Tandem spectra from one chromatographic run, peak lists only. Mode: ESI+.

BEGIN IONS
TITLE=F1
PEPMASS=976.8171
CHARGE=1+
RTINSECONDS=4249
91.053 276
93.069 238
95.084 629
97.100 263
105.069 239
109.100 433
119.084 286
121.100 453
131.084 289
133.099 250
135.115 336
631.557 999
649.510 312
677.540 277
END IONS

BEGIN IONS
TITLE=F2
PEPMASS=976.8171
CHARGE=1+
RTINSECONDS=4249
311.230 48
339.232 41
629.570 157
631.552 999
649.615 130
655.697 129
675.530 70
677.564 126
958.893 41
959.901 433
END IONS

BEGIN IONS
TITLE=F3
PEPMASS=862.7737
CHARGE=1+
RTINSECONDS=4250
95.084 251
97.100 102
109.100 172
121.099 103
135.115 115
251.233 103
265.249 160
549.479 120
563.495 999
575.496 124
577.510 691
589.510 664
591.524 132
603.526 143
END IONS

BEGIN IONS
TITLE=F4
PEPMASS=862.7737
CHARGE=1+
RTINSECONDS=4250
549.512 132
563.538 999
565.624 62
575.567 98
577.554 765
589.553 573
591.583 142
603.559 134
617.639 67
845.760 317
END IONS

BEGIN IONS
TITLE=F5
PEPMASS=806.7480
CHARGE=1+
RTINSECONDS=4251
524.118 879
524.731 344
550.603 949
578.783 999
585.369 461
594.433 323
623.893 265
626.642 400
663.121 279
666.479 329
723.644 264
735.801 340
779.077 288
789.387 269
END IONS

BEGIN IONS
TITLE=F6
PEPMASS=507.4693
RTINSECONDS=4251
95.084 225
97.100 999
109.100 202
111.115 521
121.099 75
123.115 90
125.131 112
135.115 85
137.130 52
183.171 101
241.211 50
289.284 41
307.294 63
507.469 975
END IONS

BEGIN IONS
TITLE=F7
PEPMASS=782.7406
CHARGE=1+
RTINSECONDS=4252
392.352 136
481.725 67
495.561 75
509.538 109
522.966 72
523.670 157
537.590 392
599.652 85
700.182 50
723.656 748
737.144 64
764.885 156
765.799 146
782.733 999
END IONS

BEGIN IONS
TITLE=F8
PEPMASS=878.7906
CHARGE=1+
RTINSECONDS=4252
95.084 90
97.100 65
109.100 54
146.979 91
184.070 999
577.509 71
578.514 154
579.517 181
604.528 64
605.533 93
819.611 88
END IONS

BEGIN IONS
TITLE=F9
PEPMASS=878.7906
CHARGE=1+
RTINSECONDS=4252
537.644 543
538.646 554
565.618 408
566.701 999
573.520 252
578.514 366
579.556 316
595.041 157
597.512 178
599.610 196
604.653 160
605.805 239
623.637 460
819.754 433
END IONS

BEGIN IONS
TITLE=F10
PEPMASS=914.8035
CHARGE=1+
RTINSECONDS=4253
95.084 398
97.100 159
109.100 262
121.099 189
123.115 174
135.115 200
149.130 130
265.249 216
589.510 195
601.510 655
603.526 144
615.525 999
617.541 653
629.540 199
END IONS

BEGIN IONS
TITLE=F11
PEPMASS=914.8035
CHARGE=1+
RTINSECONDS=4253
549.425 392
582.354 410
601.559 896
609.612 344
615.662 999
617.715 537
632.639 343
634.530 531
653.531 443
673.634 375
803.807 456
845.758 390
895.851 467
897.793 936
END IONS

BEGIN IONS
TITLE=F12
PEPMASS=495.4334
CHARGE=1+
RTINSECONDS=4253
95.084 896
97.100 235
109.100 769
111.115 81
123.115 345
137.130 115
165.161 60
183.172 274
211.202 164
239.233 95
327.073 51
383.135 211
439.197 377
495.433 999
END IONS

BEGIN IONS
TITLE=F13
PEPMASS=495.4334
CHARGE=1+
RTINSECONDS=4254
109.131 224
137.051 64
183.082 648
193.155 94
211.183 429
221.174 78
239.245 712
439.262 999
440.275 63
END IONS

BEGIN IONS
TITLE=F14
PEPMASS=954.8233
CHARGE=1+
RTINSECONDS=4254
91.053 311
93.069 283
95.084 763
97.100 316
107.084 298
109.100 522
121.099 707
123.115 265
135.115 518
265.249 345
604.529 549
605.532 643
654.543 775
655.548 999
END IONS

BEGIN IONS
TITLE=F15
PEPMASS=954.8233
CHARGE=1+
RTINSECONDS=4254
603.616 79
604.605 161
605.624 138
627.640 57
653.640 66
654.649 223
655.619 233
919.883 61
936.958 207
937.888 999
END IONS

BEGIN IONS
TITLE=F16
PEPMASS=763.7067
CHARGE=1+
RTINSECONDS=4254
95.084 174
97.100 664
103.074 98
109.100 125
111.115 351
123.115 73
125.131 122
184.070 648
185.074 124
186.075 71
201.182 999
229.213 553
257.244 374
495.432 140
END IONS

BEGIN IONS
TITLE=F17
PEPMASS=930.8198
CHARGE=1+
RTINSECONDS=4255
579.609 120
599.556 404
604.680 110
625.653 131
629.573 132
630.610 181
631.624 213
645.570 161
647.666 135
649.525 539
655.648 112
675.683 424
913.857 999
930.814 881
END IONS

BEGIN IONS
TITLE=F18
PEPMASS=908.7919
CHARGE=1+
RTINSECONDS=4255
561.554 137
580.586 100
611.561 88
624.501 79
625.655 265
626.613 146
627.658 181
649.511 61
651.592 97
653.564 112
656.395 78
849.512 50
890.882 130
891.789 999
END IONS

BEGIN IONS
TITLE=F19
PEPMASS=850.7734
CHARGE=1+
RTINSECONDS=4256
313.106 459
402.224 345
463.410 379
523.476 669
549.737 508
551.635 898
569.727 313
577.571 999
624.615 493
652.642 532
709.648 641
781.604 579
823.473 336
833.079 329
END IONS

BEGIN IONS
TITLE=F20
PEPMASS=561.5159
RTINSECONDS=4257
95.084 353
97.100 999
109.100 263
111.115 549
121.099 125
123.115 174
125.131 138
135.115 122
137.130 88
149.130 93
219.207 69
237.218 78
307.295 67
561.522 805
END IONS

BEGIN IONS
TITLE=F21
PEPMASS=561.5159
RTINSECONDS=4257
123.107 160
135.070 191
137.095 125
149.063 157
163.121 167
219.270 144
279.277 140
281.285 198
289.316 562
305.276 112
307.280 999
319.267 171
321.351 121
543.429 185
END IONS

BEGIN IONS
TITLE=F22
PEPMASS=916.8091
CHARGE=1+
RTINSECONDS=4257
95.084 593
97.100 250
109.100 404
121.099 305
123.115 216
135.115 187
184.070 243
602.513 427
603.519 470
615.522 257
616.528 703
617.532 999
618.545 386
619.549 428
END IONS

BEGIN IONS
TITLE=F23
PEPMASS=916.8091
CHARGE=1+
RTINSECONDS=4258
559.621 214
561.789 239
579.680 251
586.640 389
588.643 348
591.440 299
603.604 343
617.736 258
633.581 422
634.503 241
661.672 999
820.799 255
898.899 358
899.981 583
END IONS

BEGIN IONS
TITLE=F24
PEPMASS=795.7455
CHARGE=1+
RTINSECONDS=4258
184.108 457
406.720 495
463.550 408
496.504 457
521.742 585
524.570 844
550.479 999
578.565 404
615.538 457
731.787 479
736.476 433
739.984 476
777.869 829
778.847 606
END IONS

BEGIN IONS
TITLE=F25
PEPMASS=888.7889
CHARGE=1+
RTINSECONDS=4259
95.084 349
97.100 149
109.100 254
121.099 174
123.115 139
135.115 155
265.249 195
575.495 227
577.510 209
589.509 999
591.525 422
601.510 206
603.526 451
615.524 311
END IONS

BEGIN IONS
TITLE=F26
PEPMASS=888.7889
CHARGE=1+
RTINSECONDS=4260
563.580 106
575.596 255
577.637 282
587.607 153
589.567 999
591.567 406
601.558 260
603.590 507
615.570 333
617.638 147
853.844 74
871.856 706
END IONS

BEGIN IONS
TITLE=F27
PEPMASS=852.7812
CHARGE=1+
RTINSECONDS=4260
95.084 205
97.100 80
109.100 121
123.115 87
184.070 256
239.233 84
240.236 83
265.248 64
551.493 142
552.498 509
553.501 485
577.508 199
578.514 702
579.516 999
END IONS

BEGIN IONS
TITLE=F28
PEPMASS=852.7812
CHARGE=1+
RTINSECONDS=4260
550.602 44
551.613 248
552.568 570
553.555 608
577.590 216
578.573 890
579.552 999
606.596 44
607.575 59
835.748 213
END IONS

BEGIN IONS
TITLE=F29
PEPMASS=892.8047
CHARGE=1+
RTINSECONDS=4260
95.084 337
97.100 150
109.100 250
180.096 89
184.070 999
206.052 99
228.241 92
311.231 159
313.248 487
314.252 321
387.297 97
403.686 100
650.511 138
663.930 101
END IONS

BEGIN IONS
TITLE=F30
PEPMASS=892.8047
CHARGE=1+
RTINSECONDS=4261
313.201 260
561.576 467
562.613 852
563.722 205
593.777 201
609.581 209
610.596 293
611.582 504
612.504 432
649.734 538
650.556 999
652.582 256
874.727 578
875.852 256
END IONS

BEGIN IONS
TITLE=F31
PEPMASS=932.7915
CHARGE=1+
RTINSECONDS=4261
91.053 54
93.069 67
95.085 146
97.099 71
100.111 911
109.100 65
121.100 57
184.070 999
311.288 44
338.765 41
479.654 45
628.518 51
631.827 43
650.511 72
END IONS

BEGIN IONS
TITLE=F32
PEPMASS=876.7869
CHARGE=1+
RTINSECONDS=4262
95.084 108
97.100 54
109.100 91
121.100 55
123.115 51
135.115 49
239.234 63
247.238 40
265.249 164
577.510 999
603.526 462
END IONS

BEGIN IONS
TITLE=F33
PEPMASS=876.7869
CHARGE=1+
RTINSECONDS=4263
577.554 999
603.579 396
859.797 163
END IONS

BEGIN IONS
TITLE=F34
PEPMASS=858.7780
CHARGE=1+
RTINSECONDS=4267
307.312 110
439.271 98
440.142 88
453.800 69
513.581 88
568.644 62
580.522 145
601.521 100
603.569 999
619.538 170
831.816 118
836.603 139
841.962 81
858.770 755
END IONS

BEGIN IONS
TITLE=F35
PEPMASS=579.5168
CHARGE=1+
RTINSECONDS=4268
95.084 999
96.088 255
97.100 430
109.100 682
110.103 199
111.115 186
121.100 292
123.115 327
135.115 288
137.131 144
239.234 155
265.249 169
266.253 182
579.519 761
END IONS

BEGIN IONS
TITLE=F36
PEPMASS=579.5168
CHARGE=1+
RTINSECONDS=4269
239.198 542
240.188 433
241.157 150
247.159 149
248.197 232
265.204 775
266.208 999
267.277 443
313.200 155
314.368 207
321.245 159
322.249 254
323.237 125
505.463 148
END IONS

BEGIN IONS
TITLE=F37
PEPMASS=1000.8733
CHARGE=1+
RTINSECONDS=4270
339.262 297
603.636 260
617.776 247
630.633 335
710.109 310
720.053 451
729.763 389
746.745 427
967.301 258
982.212 880
983.447 344
984.820 999
985.792 512
990.528 346
END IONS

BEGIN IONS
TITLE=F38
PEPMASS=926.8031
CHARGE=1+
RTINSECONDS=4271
91.053 226
95.084 294
105.068 192
109.100 230
119.084 263
131.084 183
133.099 265
203.176 533
269.222 225
339.284 326
341.300 352
605.541 999
625.510 218
627.525 226
END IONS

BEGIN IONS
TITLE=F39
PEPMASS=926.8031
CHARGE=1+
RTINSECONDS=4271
259.156 70
287.158 53
579.633 98
588.765 55
605.533 999
606.684 141
625.598 638
627.512 162
642.812 70
703.314 76
865.742 127
908.887 65
909.813 428
911.531 99
END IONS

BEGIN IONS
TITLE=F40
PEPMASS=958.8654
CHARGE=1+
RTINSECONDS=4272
533.180 409
578.403 580
627.572 391
629.680 330
650.667 485
652.862 281
653.692 437
655.604 641
674.556 999
675.688 295
676.738 415
677.626 687
899.076 369
940.874 615
END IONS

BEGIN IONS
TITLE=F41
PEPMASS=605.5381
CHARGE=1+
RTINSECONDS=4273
93.069 256
95.084 999
96.088 186
97.100 467
107.084 221
109.100 618
110.103 122
111.115 166
121.100 512
122.103 145
123.115 233
135.115 435
136.118 138
149.130 184
END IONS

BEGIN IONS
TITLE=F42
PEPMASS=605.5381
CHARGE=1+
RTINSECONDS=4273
135.065 114
247.221 224
248.216 161
265.227 999
266.217 799
267.224 260
293.242 110
321.277 198
322.275 207
339.305 165
340.314 196
341.359 115
530.534 199
531.547 167
END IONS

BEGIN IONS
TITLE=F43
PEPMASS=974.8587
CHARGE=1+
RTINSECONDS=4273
437.107 579
438.121 298
538.618 290
575.655 234
577.603 741
603.592 999
629.707 312
652.791 187
657.887 186
717.777 195
718.505 567
916.613 308
956.991 423
958.134 432
END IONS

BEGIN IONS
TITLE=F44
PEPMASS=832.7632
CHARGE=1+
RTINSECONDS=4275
160.830 87
184.103 999
186.145 859
187.137 128
234.074 107
478.585 139
492.341 125
504.068 229
509.509 108
581.544 106
603.898 86
635.481 174
649.950 121
815.118 177
END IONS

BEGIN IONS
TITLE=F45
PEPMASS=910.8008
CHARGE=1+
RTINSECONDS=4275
313.292 115
600.573 113
601.650 93
603.883 95
605.687 135
606.739 145
625.592 184
626.516 937
627.534 999
628.572 641
629.664 396
653.660 91
892.792 419
893.866 250
END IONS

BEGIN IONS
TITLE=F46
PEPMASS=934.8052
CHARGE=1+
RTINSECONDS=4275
589.590 784
623.675 253
624.634 102
625.607 119
626.633 153
635.116 101
635.800 110
649.760 142
650.705 71
651.578 999
652.573 331
653.722 261
899.952 89
917.889 881
END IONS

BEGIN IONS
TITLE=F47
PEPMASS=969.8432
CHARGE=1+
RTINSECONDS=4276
605.664 410
641.446 279
686.443 489
687.552 286
701.583 380
704.849 258
713.317 264
730.597 321
882.707 252
909.737 442
923.161 371
950.922 743
952.167 999
953.262 467
END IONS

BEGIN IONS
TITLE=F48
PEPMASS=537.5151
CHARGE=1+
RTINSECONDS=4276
95.084 999
97.100 399
109.100 686
111.116 170
123.115 345
137.131 140
149.043 172
239.234 224
257.244 149
282.275 541
297.275 249
299.057 142
300.056 170
537.516 286
END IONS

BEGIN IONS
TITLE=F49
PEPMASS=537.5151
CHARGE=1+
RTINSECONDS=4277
179.185 69
182.955 176
193.159 55
225.230 562
226.796 53
239.281 47
241.291 91
257.285 128
281.217 999
297.262 169
313.370 53
370.190 82
518.300 86
520.578 125
END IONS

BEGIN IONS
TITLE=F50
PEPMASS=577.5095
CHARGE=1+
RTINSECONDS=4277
95.084 460
97.100 213
109.100 329
111.115 94
121.100 181
123.115 161
135.115 182
137.131 86
149.130 96
151.146 56
239.233 122
247.239 89
265.249 177
577.511 999
END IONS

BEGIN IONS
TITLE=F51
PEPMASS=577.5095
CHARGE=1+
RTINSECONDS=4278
135.054 84
137.066 67
149.078 59
151.103 58
163.074 50
165.047 62
237.172 63
239.196 425
247.205 213
265.237 999
313.251 312
321.274 226
341.391 71
503.546 105
END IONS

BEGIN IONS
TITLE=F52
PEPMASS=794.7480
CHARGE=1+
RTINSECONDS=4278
184.041 716
493.468 186
495.417 270
521.721 302
549.372 580
577.540 774
614.707 296
633.014 267
736.613 317
737.486 329
738.632 185
776.264 271
777.081 999
777.827 201
END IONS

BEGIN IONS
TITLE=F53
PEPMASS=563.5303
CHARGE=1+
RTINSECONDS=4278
95.084 452
97.100 999
109.100 370
111.115 459
121.099 228
123.115 211
125.130 98
135.115 228
137.131 134
149.130 146
247.238 141
265.249 233
323.290 136
563.538 333
END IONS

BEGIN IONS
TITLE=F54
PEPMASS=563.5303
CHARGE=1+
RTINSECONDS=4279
127.117 99
141.143 145
155.114 137
169.191 133
177.211 96
183.230 145
225.148 387
263.259 351
265.254 227
281.209 999
289.165 211
307.316 370
321.355 120
323.297 281
END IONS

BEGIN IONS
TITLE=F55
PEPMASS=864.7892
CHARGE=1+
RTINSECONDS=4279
95.084 490
97.100 184
109.100 407
121.099 147
123.115 183
213.161 198
227.176 182
269.222 152
283.238 153
293.222 320
311.232 999
566.513 172
578.513 159
592.529 221
END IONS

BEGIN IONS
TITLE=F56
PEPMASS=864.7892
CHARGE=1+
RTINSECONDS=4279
421.378 101
425.395 305
437.690 382
461.353 126
485.569 103
499.461 175
537.592 607
565.648 347
609.531 999
667.971 171
717.429 149
727.657 267
847.855 543
857.596 220
END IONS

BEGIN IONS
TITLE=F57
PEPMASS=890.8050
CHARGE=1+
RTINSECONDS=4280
95.084 260
97.100 136
109.100 192
121.099 129
265.249 173
293.223 132
311.232 567
577.510 117
578.514 202
591.525 497
592.529 999
603.526 144
604.529 415
618.543 191
END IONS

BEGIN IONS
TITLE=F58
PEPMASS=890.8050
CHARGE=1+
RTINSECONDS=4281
293.169 76
311.199 224
563.593 999
564.690 49
591.558 43
592.639 112
604.616 43
609.522 255
635.683 47
649.615 125
651.655 72
873.778 111
END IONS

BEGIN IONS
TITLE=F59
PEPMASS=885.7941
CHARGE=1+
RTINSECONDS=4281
95.084 999
97.100 485
109.100 753
121.099 380
123.115 495
184.070 557
341.300 290
527.474 566
545.484 850
555.506 415
573.516 634
601.509 528
603.524 298
629.542 417
END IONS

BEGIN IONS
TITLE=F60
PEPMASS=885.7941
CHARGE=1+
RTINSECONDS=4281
341.358 76
527.497 112
529.590 59
545.625 114
555.686 152
573.542 78
575.483 58
601.548 999
602.642 53
603.558 567
629.575 809
645.563 62
657.702 58
867.805 486
END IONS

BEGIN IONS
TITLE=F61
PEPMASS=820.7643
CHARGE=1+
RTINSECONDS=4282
183.988 220
460.378 162
521.747 498
547.635 321
549.652 999
569.296 235
575.676 150
603.606 152
733.800 229
762.845 285
788.975 425
791.360 144
802.710 301
803.754 794
END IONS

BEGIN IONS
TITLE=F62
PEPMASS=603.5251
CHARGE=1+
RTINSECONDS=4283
93.069 87
95.084 511
97.100 234
107.084 95
109.100 355
111.115 128
121.100 287
123.115 186
135.115 282
137.131 85
149.130 151
247.239 125
265.249 233
603.526 999
END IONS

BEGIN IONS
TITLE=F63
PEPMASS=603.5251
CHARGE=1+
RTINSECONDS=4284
135.156 94
245.207 115
247.222 245
263.224 197
265.238 999
267.250 110
291.232 97
313.305 342
319.255 400
321.265 238
339.288 647
341.275 234
347.300 185
529.554 299
END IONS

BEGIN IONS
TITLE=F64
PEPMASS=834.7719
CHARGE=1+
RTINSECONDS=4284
193.192 637
401.211 439
530.811 548
568.872 348
577.788 400
590.811 691
593.144 999
606.744 896
627.908 779
637.743 505
775.632 612
776.831 960
790.177 949
829.303 488
END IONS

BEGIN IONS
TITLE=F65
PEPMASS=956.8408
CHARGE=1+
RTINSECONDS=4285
602.549 46
603.553 83
628.556 59
629.573 95
630.615 53
631.640 75
632.611 52
633.670 71
656.613 170
657.606 233
658.595 55
659.602 71
921.899 99
939.786 999
END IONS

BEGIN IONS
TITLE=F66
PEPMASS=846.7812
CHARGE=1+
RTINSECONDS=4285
184.086 262
282.348 965
291.225 391
536.176 326
573.372 297
591.017 526
617.454 602
655.875 679
663.456 270
690.942 891
771.870 352
772.795 999
826.053 397
828.742 455
END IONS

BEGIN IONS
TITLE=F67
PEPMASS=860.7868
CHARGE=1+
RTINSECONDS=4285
95.084 106
121.099 40
124.998 52
184.071 999
185.074 157
186.074 115
END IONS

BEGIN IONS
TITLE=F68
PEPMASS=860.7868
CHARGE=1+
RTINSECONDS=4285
453.765 149
509.085 126
530.519 320
578.605 329
632.722 292
649.610 479
656.132 299
678.003 179
828.908 178
832.738 999
838.976 161
842.129 747
855.218 147
856.946 143
END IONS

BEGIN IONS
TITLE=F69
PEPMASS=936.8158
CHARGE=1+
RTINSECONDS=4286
184.071 999
185.075 309
239.803 311
302.689 320
311.291 515
313.247 645
352.399 308
543.311 308
545.336 324
576.630 314
578.437 309
684.017 362
738.802 289
778.367 356
END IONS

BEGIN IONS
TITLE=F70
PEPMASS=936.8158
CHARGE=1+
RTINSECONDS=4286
589.565 200
590.593 147
591.665 177
625.649 55
627.540 57
637.176 52
637.794 68
651.637 171
652.677 171
653.586 220
654.589 64
679.620 82
919.279 154
919.909 999
END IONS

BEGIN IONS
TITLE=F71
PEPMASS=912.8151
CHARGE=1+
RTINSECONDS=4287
95.084 509
97.100 201
109.100 398
121.100 319
123.115 323
135.115 220
184.071 999
289.249 467
290.252 261
554.491 284
572.503 385
627.524 375
628.529 808
656.554 285
END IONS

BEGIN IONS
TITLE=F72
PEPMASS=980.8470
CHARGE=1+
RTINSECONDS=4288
93.069 263
95.084 684
97.100 254
109.100 485
121.100 509
123.115 268
135.115 404
149.130 233
265.249 357
603.526 620
631.557 260
653.541 214
681.572 999
683.589 269
END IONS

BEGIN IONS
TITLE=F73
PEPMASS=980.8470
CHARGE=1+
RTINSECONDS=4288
574.550 43
599.698 45
603.566 186
627.603 47
629.679 45
631.604 82
634.607 54
635.702 60
653.663 87
655.673 43
681.605 359
683.623 81
945.837 61
963.830 999
END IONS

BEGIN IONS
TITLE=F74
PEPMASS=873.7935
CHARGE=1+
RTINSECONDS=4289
543.629 70
561.588 44
577.639 191
589.564 150
591.575 282
603.632 303
604.488 55
605.599 83
617.571 999
631.615 67
645.698 44
855.812 201
END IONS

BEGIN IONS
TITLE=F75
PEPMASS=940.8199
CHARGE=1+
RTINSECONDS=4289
91.053 268
95.084 419
105.069 212
109.100 235
119.084 283
121.100 254
133.099 325
184.071 261
203.176 560
269.223 235
341.300 259
353.301 216
619.557 999
639.526 234
END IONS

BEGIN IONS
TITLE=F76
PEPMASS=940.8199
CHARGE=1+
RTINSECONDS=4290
579.580 135
619.732 420
629.721 242
631.700 158
632.756 189
654.716 135
655.566 206
656.562 564
657.687 551
658.740 545
683.722 459
684.704 161
921.933 400
922.907 999
END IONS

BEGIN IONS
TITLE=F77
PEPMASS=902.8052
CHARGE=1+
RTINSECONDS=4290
95.084 420
97.100 182
109.100 340
121.100 238
123.115 175
135.115 175
265.249 206
339.285 162
577.511 318
579.527 469
601.511 751
603.526 999
605.542 518
629.542 595
END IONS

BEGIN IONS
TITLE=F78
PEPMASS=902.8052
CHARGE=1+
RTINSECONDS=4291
289.270 43
551.520 88
575.645 122
577.634 427
579.577 483
601.585 745
603.587 999
605.599 535
607.743 41
629.581 517
631.756 105
867.826 185
885.849 735
END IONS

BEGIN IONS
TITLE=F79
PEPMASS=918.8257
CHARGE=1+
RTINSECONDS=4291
95.084 342
97.100 176
109.100 253
121.099 193
123.115 129
135.115 180
265.249 198
266.252 164
591.515 142
604.528 447
605.531 526
617.541 299
618.544 896
619.547 999
END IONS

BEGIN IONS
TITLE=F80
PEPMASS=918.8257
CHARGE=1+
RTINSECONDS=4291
589.621 76
590.628 181
591.603 133
603.593 131
604.593 510
605.598 524
617.668 297
618.606 913
619.616 999
631.718 103
632.751 89
633.745 150
645.767 74
901.888 747
END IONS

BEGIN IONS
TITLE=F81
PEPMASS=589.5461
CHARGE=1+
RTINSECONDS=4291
93.069 75
95.084 485
97.100 999
107.084 80
109.100 317
111.115 470
121.099 252
123.115 162
125.131 91
135.115 238
137.131 69
149.130 124
251.234 60
265.249 91
END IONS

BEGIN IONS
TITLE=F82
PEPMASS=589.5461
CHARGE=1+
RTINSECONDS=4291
135.039 166
149.106 160
151.139 124
163.144 120
177.159 124
233.249 156
247.258 220
251.256 521
265.321 750
289.293 515
307.271 999
321.380 258
339.421 188
515.515 260
END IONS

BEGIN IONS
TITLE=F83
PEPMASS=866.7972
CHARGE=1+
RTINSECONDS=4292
95.084 145
109.100 87
159.115 76
187.146 91
201.160 198
215.176 164
287.232 117
295.238 175
313.248 999
537.516 187
593.532 92
594.532 87
611.531 105
625.511 77
END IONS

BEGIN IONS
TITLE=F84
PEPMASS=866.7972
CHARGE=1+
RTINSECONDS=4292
287.285 57
313.257 130
369.363 57
537.573 999
563.562 73
565.463 41
593.926 44
611.634 526
625.534 240
627.625 156
849.822 178
END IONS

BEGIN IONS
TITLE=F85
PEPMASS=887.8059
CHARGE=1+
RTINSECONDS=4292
95.085 71
109.099 72
124.998 67
184.070 999
185.074 107
234.749 46
265.975 40
395.685 48
END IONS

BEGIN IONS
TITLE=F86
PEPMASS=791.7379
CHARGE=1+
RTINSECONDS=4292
95.084 161
97.100 465
109.100 86
111.115 319
123.115 47
125.131 74
184.070 361
185.075 42
211.203 48
229.213 999
257.244 559
523.464 109
535.503 48
563.532 68
END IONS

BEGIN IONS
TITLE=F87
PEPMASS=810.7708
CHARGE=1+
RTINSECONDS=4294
510.703 104
511.547 86
536.569 216
537.542 405
538.532 150
539.505 153
550.487 62
551.630 137
563.987 61
564.620 214
565.608 302
751.640 61
792.954 427
793.812 999
END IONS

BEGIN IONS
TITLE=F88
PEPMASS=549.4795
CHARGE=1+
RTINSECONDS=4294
93.069 116
95.084 842
97.100 338
109.100 567
111.115 191
121.099 339
123.115 322
135.115 320
137.131 187
149.130 152
211.202 125
237.218 138
265.249 114
549.480 999
END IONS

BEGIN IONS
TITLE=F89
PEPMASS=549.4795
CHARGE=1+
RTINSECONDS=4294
121.132 98
123.151 167
135.110 268
163.134 122
179.225 77
211.252 449
219.186 308
237.194 999
239.208 577
247.290 284
265.289 962
285.318 78
293.277 257
313.310 438
END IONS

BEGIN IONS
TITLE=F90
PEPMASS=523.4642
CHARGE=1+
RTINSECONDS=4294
95.084 538
97.100 169
109.100 361
111.115 109
123.115 231
125.130 25
137.130 124
151.145 38
193.192 26
211.202 191
239.233 129
523.464 999
END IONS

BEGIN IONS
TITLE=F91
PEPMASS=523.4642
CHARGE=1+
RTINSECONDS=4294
111.088 45
137.125 156
151.152 78
211.172 999
221.262 71
239.192 837
240.219 59
END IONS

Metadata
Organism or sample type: Homo sapiens
Instrument: LTQ Orbitrap Velos
Preparation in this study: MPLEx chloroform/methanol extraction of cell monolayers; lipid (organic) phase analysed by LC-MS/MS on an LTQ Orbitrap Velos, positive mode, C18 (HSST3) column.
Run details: extract: MPLEx chloroform/methanol, organic phase (lipids); time: 36 h; method: lipidomics LC-MS/MS, positive mode, C18 column, LTQ Orbitrap Velos; material: cultured lung cells, lipid extract; treatment: pandemic H1N1 influenza virus (Cal04); strain: Calu-3
Project: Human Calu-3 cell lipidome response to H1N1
